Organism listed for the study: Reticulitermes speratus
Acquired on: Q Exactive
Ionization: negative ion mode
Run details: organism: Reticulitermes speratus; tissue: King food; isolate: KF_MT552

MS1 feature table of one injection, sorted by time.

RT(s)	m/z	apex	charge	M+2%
2512	420.9872	9.0e3	-	-
2515	401.1821	9.9e3	-	-
2518	248.9218	3.4e4	-	-
2523	257.0518	9.4e3	-	-
2529	279.8568	1.6e4	-	-
2534	371.1479	1.3e4	-	-
2536	307.8975	1.2e4	-	-
2537	257.1758	9.6e3	-	-
2539	227.0920	1.1e4	-	-
2539	343.1766	9.6e3	-	-
2539	373.1508	9.0e3	-	-
2539	365.1401	9.0e3	-	-
2547	243.1600	1.1e4	-	-
2547	251.9822	1.0e4	-	-
2556	371.1716	9.6e3	-	-
2558	416.8472	9.5e3	-	-
2558	373.1871	8.8e3	-	-
2560	431.1929	1.0e4	-	-
2572	269.1396	9.2e3	-	-
2581	246.8642	1.0e4	-	-
2582	459.2246	9.0e3	-	-
2590	337.2054	9.1e3	-	-
2598	283.1552	9.7e3	-	-
2598	269.1032	8.9e3	-	-
2601	293.1779	1.2e4	-	-
2601	371.1479	9.9e3	-	-
2607	357.1560	9.8e3	-	-
2607	420.8417	8.9e3	-	-
2608	256.8932	1.3e4	-	-
2615	379.1566	1.8e4	-	-
2620	315.1814	9.0e3	-	-
2636	387.1667	9.0e3	-	-
2637	334.9562	9.4e3	-	-
2639	368.0074	8.8e3	-	-
2646	391.0321	1.5e4	-	-
2646	311.2231	9.2e3	-	-
2647	393.1725	1.5e4	-	-
2649	283.9295	9.8e3	-	-
2653	310.9938	1.2e4	-	-
2655	410.1625	9.3e3	-	-
2658	521.2157	1.2e4	-	-
2660	487.9730	8.8e3	-	-
2665	317.8305	1.6e4	-	-
2665	396.1468	1.0e4	-	-
2673	401.9249	1.4e4	-	-
2673	359.1716	1.0e4	-	-
2675	469.1390	2.4e4	-	-
2675	329.1245	1.2e4	-	-
2675	420.9868	9.5e3	-	-
2675	371.9014	9.4e3	-	-
2676	303.1088	9.1e3	-	-
2687	480.1717	1.0e4	-	-
2693	361.1511	1.1e4	-	-
2700	407.1889	1.2e4	-	-
2702	377.9384	1.5e4	-	-
2704	347.1351	9.8e3	-	-
2705	229.1441	1.2e4	-	-
2728	241.1443	1.0e4	-	-
2731	317.9175	9.0e3	-	-
2736	417.2121	1.5e4	-	-
2736	452.2952	9.8e3	-	-
2757	243.1236	9.0e3	-	-
2761	480.9910	1.9e4	-	-
2766	411.9539	1.4e4	-	-
2768	255.8221	3.7e4	-	-
2768	221.8419	1.6e4	-	-
2768	441.2525	1.2e4	-	-
2768	518.2376	1.1e4	-	-
2768	285.1345	1.0e4	-	-
2768	315.1814	9.8e3	-	-
2768	471.1358	9.5e3	-	-
2771	374.0263	9.0e3	-	-
2779	761.5994	2.3e4	1	-
2791	281.0030	1.2e4	-	-
2793	283.1552	1.2e4	-	-
2800	255.1237	1.2e4	-	-
2802	374.9899	1.3e4	-	-
2802	348.9847	9.7e3	-	-
2804	259.8161	1.6e4	-	-
2814	376.8914	1.1e4	-	-
2819	359.8777	9.5e3	-	-
2832	389.1823	8.9e3	-	-
2854	409.9567	2.6e4	-	-
2854	497.1675	1.3e4	-	-
2854	420.9870	8.8e3	-	-
2855	399.9277	1.9e4	-	-
2864	315.9652	9.2e3	-	-
2868	231.0057	1.3e4	-	-
2877	229.1077	1.1e4	-	-
2894	287.1502	9.2e3	-	-
2908	327.1452	9.2e3	-	-
2909	357.8806	1.3e4	-	-
2909	494.0514	9.3e3	-	-
2921	229.0714	9.0e3	-	-
2928	257.8192	3.6e4	-	-
2928	411.9538	1.2e4	-	-
2947	359.8777	8.9e3	-	-
2949	441.2527	9.7e3	-	-
2980	451.2925	3.2e4	-	-
2980	381.2319	1.4e4	-	-
3002	410.1626	8.9e3	-	-
3003	341.1961	1.5e4	-	-
3005	305.9365	9.6e3	-	-
3009	452.2952	1.2e4	-	-
3029	257.1758	8.9e3	-	-
3045	313.1650	2.5e4	-	-
3052	229.1441	1.0e4	-	-
3062	360.9908	8.9e3	-	-
3079	309.1745	3.2e4	-	-
3079	496.1583	9.8e3	-	-
3080	327.1805	2.1e4	-	-
3084	328.9845	1.1e4	-	-
3115	249.1495	1.6e4	-	-
3124	498.7879	1.1e4	-	-
3130	539.7878	1.8e4	-	-
3135	511.7928	2.9e4	-	-
3135	496.7908	2.0e4	-	-
3135	553.8402	1.6e4	-	-
3139	502.7810	1.6e4	-	-
3139	378.9814	1.3e4	-	-
3141	500.7851	3.0e4	-	-
3188	508.2084	9.1e3	-	-
3190	382.0006	1.5e4	-	-
3191	231.1235	9.0e3	-	-
3197	298.1566	3.1e4	-	-
3199	299.2593	9.8e3	-	-
3214	239.0595	9.3e3	-	-
3216	497.1683	1.1e4	-	-
3219	283.1916	2.0e4	-	-
3219	243.1600	1.3e4	-	-
3227	441.9748	9.0e3	-	-
3234	500.7854	5.7e4	1	35
3234	511.7931	4.8e4	-	-
3234	539.7878	4.4e4	-	-
3234	553.8403	3.7e4	-	-
3234	496.7911	2.0e4	-	-
3234	366.9060	1.2e4	-	-
3250	236.0960	2.0e4	-	-
3250	337.2055	1.6e4	-	-
3250	393.1724	9.0e3	-	-
3250	425.2584	8.9e3	-	-
3263	500.7854	5.0e4	-	-
3263	539.7879	3.2e4	-	-
3263	553.8408	2.8e4	-	-
3263	496.7907	1.9e4	1	-
3263	465.7875	1.5e4	-	-
3286	511.7930	3.9e4	-	-
3286	502.7804	2.5e4	-	-
3288	539.7878	3.2e4	-	-
3288	553.8402	2.9e4	-	-
3288	465.7872	1.2e4	-	-
3304	242.1760	3.7e4	-	-
3306	496.7906	2.4e4	-	-
3306	350.8585	9.3e3	-	-
3306	362.9120	9.2e3	-	-
3307	507.7984	1.4e4	-	-
3309	511.7929	5.2e4	-	-
3311	265.1481	5.7e4	-	-
3311	502.7805	2.6e4	-	-
3311	465.7872	1.5e4	-	-
3311	520.2168	1.1e4	-	-
3311	441.7869	9.1e3	-	-
3313	660.7110	8.9e3	-	-
3314	497.7890	1.4e4	-	-
3314	509.7980	1.1e4	-	-
3316	539.7880	3.6e4	1	-
3316	553.8402	3.6e4	1	-
3316	470.7839	1.7e4	-	-
3316	323.1896	1.1e4	-	-
3320	399.9277	1.3e4	-	-
3320	537.7926	9.5e3	-	-
3322	319.9239	9.4e3	-	-
3340	271.2281	1.2e4	-	-
3344	234.9291	1.8e4	-	-
3344	497.1683	1.0e4	-	-
3349	553.8402	5.7e4	1	-
3349	507.7983	1.4e4	-	-
3351	313.1744	1.0e4	-	-
3353	396.1465	1.0e4	-	-
3353	225.9597	9.4e3	-	-
3355	239.1286	1.7e4	-	-
3355	404.9228	1.2e4	-	-
3355	225.0072	1.1e4	-	-
3361	539.7877	4.1e4	-	-
3361	660.7111	1.1e4	-	-
3363	350.8586	9.0e3	-	-
3366	511.7928	4.3e4	-	-
3366	656.7163	9.2e3	-	-
3368	293.1791	2.4e4	-	-
3368	257.0517	1.4e4	-	-
3368	393.1719	1.2e4	-	-
3368	437.9905	1.1e4	-	-
3368	379.1566	1.1e4	-	-
3368	271.1917	1.0e4	-	-
3368	519.2402	9.2e3	-	-
3373	266.1514	1.1e4	-	-
3377	509.7984	1.0e4	-	-
3377	463.0340	9.8e3	-	-
3377	268.0072	8.9e3	-	-
3378	353.2006	2.7e4	-	-
3378	454.0010	9.1e3	-	-
3380	301.8634	1.1e4	-	-
3380	309.1535	9.4e3	-	-
3380	535.7940	9.3e3	-	-
3381	497.7892	1.3e4	-	-
3381	269.1760	1.0e4	-	-
3381	401.9245	9.8e3	-	-
3383	229.9369	2.5e4	-	-
3383	441.9749	1.1e4	-	-
3383	239.0595	1.1e4	-	-
3383	540.7892	9.2e3	-	-
3383	441.2530	9.0e3	-	-
3388	497.1684	1.0e4	-	-
3395	509.7973	1.1e4	-	-
3395	227.1285	8.9e3	-	-
3396	315.8931	1.2e4	-	-
3400	281.0031	1.3e4	-	-
3405	230.9313	1.5e4	-	-
3406	223.0279	1.1e4	-	-
3408	507.7984	1.4e4	-	-
3408	269.1397	1.1e4	-	-
3410	309.8568	9.5e3	-	-
3412	503.7828	9.0e3	-	-
3420	425.9907	1.2e4	-	-
3420	437.9902	1.2e4	-	-
3425	367.9083	1.0e4	-	-
3434	266.1513	9.1e3	-	-
3436	517.7751	1.1e4	-	-
3436	463.0344	9.0e3	-	-
3437	513.7931	9.5e3	-	-
3439	499.7879	1.3e4	-	-
3439	249.1494	1.1e4	-	-
3439	222.8777	9.5e3	-	-
3442	225.9597	9.6e3	-	-
3444	238.9321	1.4e4	-	-
3444	249.9961	9.8e3	-	-
3448	241.1443	1.5e4	-	-
3448	350.8586	1.2e4	-	-
3449	277.1446	2.8e4	-	-
3449	253.1445	1.2e4	-	-
3458	471.7856	9.8e3	-	-
3461	507.7988	9.6e3	-	-
3463	313.0546	1.0e4	-	-
3464	231.1234	1.0e4	-	-
3466	497.7887	1.4e4	-	-
3466	554.8414	1.4e4	-	-
3466	277.0115	1.1e4	-	-
3466	512.7941	9.0e3	-	-
3472	273.0983	9.4e3	-	-
3473	490.7562	1.1e4	-	-
3473	441.2534	9.0e3	-	-
3482	255.1237	9.1e3	-	-
3483	283.9585	9.2e3	-	-
3489	554.8413	1.2e4	-	-
3491	514.8373	1.0e4	-	-
3494	266.1515	1.1e4	-	-
3494	227.0920	9.4e3	-	-
3495	385.0570	1.2e4	-	-
3495	260.9968	1.0e4	-	-
3497	553.7431	8.8e3	-	-
3508	483.8338	3.6e4	-	-
3508	371.0050	3.2e4	-	-
3508	307.8561	1.9e4	-	-
3508	417.2113	1.3e4	-	-
3508	463.7686	1.3e4	-	-
3508	519.2401	1.0e4	-	-
3508	441.2530	9.2e3	-	-
3510	559.8381	1.4e4	-	-
3510	437.9902	1.2e4	-	-
3510	259.1187	1.1e4	-	-
3510	283.9586	9.7e3	-	-
3510	301.8636	9.3e3	-	-
3511	498.1801	1.1e4	-	-
3511	393.1722	1.0e4	-	-
3511	371.9992	9.3e3	-	-
3511	269.1760	9.0e3	-	-
3515	303.9138	1.4e4	-	-
3516	390.8709	5.0e4	-	-
3516	343.9103	9.2e3	-	-
3518	316.9094	1.7e4	-	-
3518	434.8597	1.5e4	-	-
3522	273.9184	1.6e4	-	-
3522	229.9203	1.5e4	-	-
3524	515.7879	3.9e4	-	-
3524	486.7720	2.8e4	-	-
3524	299.9607	2.3e4	-	-
3524	454.0009	1.2e4	-	-
3524	243.9528	1.1e4	-	-
3524	237.9300	9.0e3	-	-
3524	410.1624	8.9e3	-	-
3525	241.1080	1.1e4	-	-
3525	572.8893	9.6e3	-	-
3529	227.8940	1.4e4	-	-
3529	344.9458	1.2e4	-	-
3534	509.7979	1.1e4	-	-
3534	225.9598	9.2e3	-	-
3536	309.8951	1.7e4	-	-
3536	324.9995	1.1e4	-	-
3537	349.9452	4.7e4	-	-
3537	252.9162	3.9e4	-	-
3537	386.9931	2.7e4	-	-
3537	256.9394	1.5e4	-	-
3537	368.0074	1.4e4	-	-
3537	290.9873	1.1e4	-	-
3539	511.7928	5.7e4	1	-
3539	233.9302	5.2e4	-	-
3539	348.8595	3.4e4	-	-
3539	496.7905	3.4e4	-	-
3539	501.7870	3.1e4	-	-
3539	574.8246	2.4e4	-	-
3539	315.9651	2.4e4	-	-
3539	497.7889	1.9e4	-	-
3539	398.8779	1.7e4	-	-
3539	540.7886	1.5e4	-	-
3539	517.7749	1.4e4	-	-
3539	537.7926	1.3e4	-	-
3539	454.0010	1.3e4	-	-
3539	463.0345	1.3e4	-	-
3539	505.0810	1.1e4	-	-
3539	288.9115	1.1e4	-	-
3539	535.7936	1.0e4	-	-
3539	283.1552	9.6e3	-	-
3539	266.1513	9.0e3	-	-
3541	558.8368	5.3e4	-	-
3541	241.9462	2.5e4	-	-
3541	465.7877	2.4e4	-	-
3541	401.9248	1.0e4	-	-
3541	255.1602	9.9e3	-	-
3543	247.9827	4.9e4	-	-
3543	413.7918	1.6e4	-	-
3543	490.7561	1.5e4	-	-
3543	309.9636	1.0e4	-	-
3545	539.7881	4.5e4	-	-
3545	366.9059	3.2e4	-	-
3545	554.8414	1.5e4	-	-
3545	631.8535	1.4e4	-	-
3545	471.7854	1.2e4	-	-
3545	233.9355	1.2e4	-	-
3545	504.7790	9.0e3	-	-
3547	342.8250	1.2e4	-	-
3547	468.7865	1.1e4	-	-
3547	431.9973	1.1e4	-	-
3549	401.0452	1.1e4	-	-
3550	264.0303	3.8e4	-	-
3550	341.9133	1.9e4	-	-
3550	391.8715	1.7e4	-	-
3550	499.7880	1.0e4	-	-
3550	257.1029	8.9e3	-	-
3550	223.0279	8.8e3	-	-
3552	363.9558	1.6e4	-	-
3554	443.9719	1.1e4	-	-
3554	309.9420	8.9e3	-	-
3554	242.8872	8.8e3	-	-
3555	299.9193	3.5e4	-	-
3555	263.8895	2.3e4	-	-
3555	409.9565	2.0e4	-	-
3555	251.9823	1.5e4	-	-
3555	331.9790	1.5e4	-	-
3555	481.8384	1.3e4	-	-
3555	322.0016	1.1e4	-	-
3555	459.7532	1.1e4	-	-
3555	357.9784	9.6e3	-	-
3558	317.9268	3.0e4	-	-
3558	350.8586	1.4e4	-	-
3558	309.8565	1.2e4	-	-
3559	440.9250	1.9e4	-	-
3559	660.7104	1.6e4	-	-
3559	541.7875	1.1e4	-	-
3561	313.9685	5.5e4	-	-
3561	467.7864	4.9e4	-	-
3561	462.0327	4.7e4	-	-
3561	271.9213	4.3e4	-	-
3561	504.0797	4.2e4	1	-
3561	351.9421	4.0e4	-	-
3561	261.8924	3.6e4	-	-
3561	299.8662	3.5e4	-	-
3561	508.2083	3.3e4	-	-
3561	543.7825	3.0e4	-	-
3561	518.2375	3.0e4	1	-
3561	494.0508	2.9e4	-	-
3561	452.0038	2.9e4	-	-
3561	339.9164	2.6e4	-	-
3561	305.9366	2.5e4	-	-
3561	340.9870	2.0e4	-	-
3561	537.7697	1.8e4	-	-
3561	441.9748	1.8e4	-	-
3561	397.2267	1.6e4	-	-
3561	498.1805	1.6e4	-	-
3561	376.9642	1.6e4	-	-
3561	399.9277	1.6e4	-	-
3561	417.2114	1.3e4	-	-
3561	252.0732	1.2e4	-	-
3561	452.0427	1.2e4	-	-
3561	301.8634	1.1e4	-	-
3561	553.7435	9.7e3	-	-
3561	407.1881	9.4e3	-	-
3561	497.1681	9.2e3	-	-
3563	498.7857	5.1e4	-	-
3563	303.9395	3.0e4	-	-
3563	441.7870	2.3e4	-	-
3563	319.9238	1.8e4	-	-
3563	404.9225	1.4e4	-	-
3563	381.2320	1.4e4	-	-
3563	520.2171	1.4e4	-	-
3563	231.9176	1.3e4	-	-
3563	401.9246	1.0e4	-	-
3563	297.0472	9.0e3	-	-
3566	379.1564	9.3e3	-	-
3568	236.9300	4.0e4	-	-
3568	395.7809	2.0e4	-	-
3568	367.9083	1.1e4	-	-
